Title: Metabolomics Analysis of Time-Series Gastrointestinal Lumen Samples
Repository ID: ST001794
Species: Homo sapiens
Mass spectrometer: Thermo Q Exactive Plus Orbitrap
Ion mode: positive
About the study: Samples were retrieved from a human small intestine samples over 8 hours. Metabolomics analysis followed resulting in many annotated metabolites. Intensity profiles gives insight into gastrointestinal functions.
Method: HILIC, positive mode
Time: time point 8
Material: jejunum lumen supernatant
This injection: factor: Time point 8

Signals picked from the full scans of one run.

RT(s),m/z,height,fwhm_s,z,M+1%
542,401.178,3.2e5,8,1,29
542,601.376,3.1e5,3,-,-
543,214.075,4.5e5,60,-,-
543,532.203,2.6e5,2,-,-
543,77.039,1.7e6,11,-,-
543,394.171,8.1e5,4,1,16
543,510.221,6.7e5,3,1,26
543,361.245,2.9e5,4,-,-
544,372.189,1.3e6,4,1,16
544,345.225,5.4e5,4,1,15
544,325.114,2.6e6,4,1,11
544,85.029,1.9e6,4,1,6
544,163.061,1.6e6,7,1,6
544,97.029,1.5e6,3,1,6
544,145.050,1.0e6,7,-,-
544,122.097,8.9e5,6,-,-
544,127.039,7.3e5,7,-,-
544,650.856,5.7e5,3,2,52
544,91.039,3.5e5,4,-,-
544,702.268,3.1e5,3,-,-
544,371.241,2.9e5,5,-,-
545,237.091,1.0e6,3,-,-
545,455.226,4.2e5,3,1,23
545,326.183,4.0e5,4,-,-
545,547.200,3.2e5,2,-,-
545,205.083,4.1e5,3,-,-
545,519.205,3.8e5,2,1,31
545,607.321,3.4e5,4,2,67
545,162.077,3.0e5,5,-,-
546,118.065,2.3e6,10,-,-
546,122.097,8.6e5,3,-,-
546,334.162,3.6e5,3,-,-
546,159.077,2.6e5,6,-,-
547,90.092,6.9e5,35,-,-
547,569.324,2.1e6,3,2,62
547,275.136,1.2e6,3,1,9
547,581.306,1.2e6,4,1,24
547,586.357,1.2e6,3,1,30
547,297.118,8.8e5,3,1,14
547,293.682,8.5e5,4,-,-
